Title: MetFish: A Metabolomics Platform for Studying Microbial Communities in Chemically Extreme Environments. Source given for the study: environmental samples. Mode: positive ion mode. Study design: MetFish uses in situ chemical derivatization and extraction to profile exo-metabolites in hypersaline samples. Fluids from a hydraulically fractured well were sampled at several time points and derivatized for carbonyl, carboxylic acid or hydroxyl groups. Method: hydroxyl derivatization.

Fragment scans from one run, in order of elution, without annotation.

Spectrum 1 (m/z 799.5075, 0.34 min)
73.047/121
91.058/277
133.105/351
197.012/186
213.008/346
214.986/186
229.002/999
232.997/73
240.984/153
247.012/242
253.075/376
254.963/175
255.000/200
267.090/403
269.069/282
270.997/46
283.087/254
285.065/337
311.062/552
325.078/239
327.057/49
327.093/53
341.072/50
381.140/380
383.157/76
391.252/718
395.151/46
451.217/57

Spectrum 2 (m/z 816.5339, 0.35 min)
91.058/238
97.024/50
133.105/362
189.167/47
197.012/88
213.007/248
214.985/91
229.002/695
247.012/102
253.074/347
254.962/54
254.999/86
267.090/403
268.978/47
269.070/354
283.084/231
285.064/219
311.062/417
323.152/59
325.042/73
325.077/170
327.056/49
381.140/259
383.153/66
391.205/57
391.251/999
392.256/83
395.158/53

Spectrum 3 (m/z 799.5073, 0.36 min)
73.048/102
77.042/53
91.058/180
133.105/238
197.012/200
213.007/346
214.986/171
229.002/999
232.997/66
240.983/78
247.012/104
253.074/256
254.963/189
255.000/190
267.092/313
268.979/81
269.069/297
270.995/51
283.086/274
285.065/297
311.062/474
325.042/59
325.078/208
381.139/235
382.143/54
383.154/92
391.253/513
392.254/58

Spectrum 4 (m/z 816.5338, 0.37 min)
73.048/70
91.058/105
119.089/50
133.105/97
197.012/75
213.007/294
214.986/77
229.003/642
247.011/57
253.075/243
267.090/303
269.069/100
283.085/193
285.066/100
311.062/296
323.154/54
325.077/90
327.057/63
327.093/77
339.145/53
381.141/280
391.252/999
392.250/59
451.222/63
654.625/52

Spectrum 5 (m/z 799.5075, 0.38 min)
91.058/270
119.089/66
133.105/379
197.012/108
198.990/82
213.007/283
214.986/320
229.002/999
230.003/88
240.982/97
247.013/110
253.074/311
254.963/218
254.999/232
256.979/81
267.090/415
268.976/75
269.069/246
270.995/81
283.086/286
285.064/362
311.062/395
325.078/325
327.058/90
327.092/111
381.139/380
391.252/873
392.253/89

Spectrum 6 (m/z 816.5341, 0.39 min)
73.048/45
91.058/176
93.037/48
133.105/223
189.166/45
197.012/79
213.006/179
214.987/58
229.002/594
253.074/237
254.962/52
267.090/311
268.979/56
269.070/189
283.086/183
285.064/174
311.062/364
313.079/56
323.153/51
325.079/160
327.057/46
381.143/284
383.156/74
391.252/999
392.255/183
451.219/75
453.232/52
715.560/43

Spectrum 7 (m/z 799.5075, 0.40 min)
73.048/52
91.058/247
133.105/333
197.012/80
213.006/306
214.986/195
225.098/58
229.002/999
240.984/47
247.012/173
253.074/394
254.964/95
254.999/79
267.091/275
268.979/93
269.070/287
283.085/209
285.064/260
311.063/494
313.076/76
323.152/57
325.077/185
381.140/350
382.143/52
383.156/48
391.252/785
392.253/60
451.220/49

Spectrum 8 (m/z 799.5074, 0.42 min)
73.048/81
91.058/290
128.111/48
133.105/318
197.012/116
213.007/333
214.986/100
229.002/999
240.984/88
247.013/288
253.074/337
254.963/99
255.000/94
256.003/58
267.091/456
268.979/130
269.069/259
274.985/55
283.084/301
285.064/243
311.062/458
325.077/226
327.094/71
381.140/330
382.141/72
391.253/853
392.253/61

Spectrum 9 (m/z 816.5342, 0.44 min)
91.058/133
119.090/76
133.105/239
171.113/53
197.012/72
199.093/58
213.007/249
214.988/77
229.002/615
240.982/78
247.012/100
253.075/325
254.962/58
254.999/93
267.091/362
269.069/305
283.085/221
285.064/248
311.063/301
325.042/103
325.079/261
327.092/89
381.140/358
383.156/72
391.252/999
392.254/58
455.435/59
749.740/55

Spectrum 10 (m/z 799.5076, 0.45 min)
77.042/63
91.058/276
133.105/364
197.012/208
213.006/284
214.986/181
229.002/999
240.983/87
247.012/203
253.075/396
254.962/253
255.000/174
267.090/367
268.979/79
269.069/270
283.086/269
285.065/202
311.062/502
313.077/62
323.149/52
325.041/88
325.078/213
327.058/89
381.141/345
383.159/63
391.252/816
392.254/59
764.021/51

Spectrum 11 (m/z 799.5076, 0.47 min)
63.955/69
73.047/78
91.058/373
97.023/93
133.105/477
189.167/86
197.012/93
213.007/333
214.986/316
229.002/999
232.997/73
240.984/144
247.011/263
253.075/353
254.999/269
267.089/465
268.977/101
269.070/291
283.085/375
285.064/313
311.061/792
325.042/100
325.078/92
381.141/494
383.160/86
391.251/817
392.253/74
788.698/67

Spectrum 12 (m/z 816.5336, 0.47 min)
91.058/239
115.116/51
133.105/306
134.833/59
175.025/49
197.012/100
213.007/185
214.986/101
229.002/785
247.013/64
253.075/231
254.963/63
254.999/46
267.090/447
269.069/177
283.084/240
285.065/244
311.062/378
323.153/72
325.041/56
325.078/237
341.073/55
381.139/259
383.156/61
391.252/999
392.254/167
451.219/60
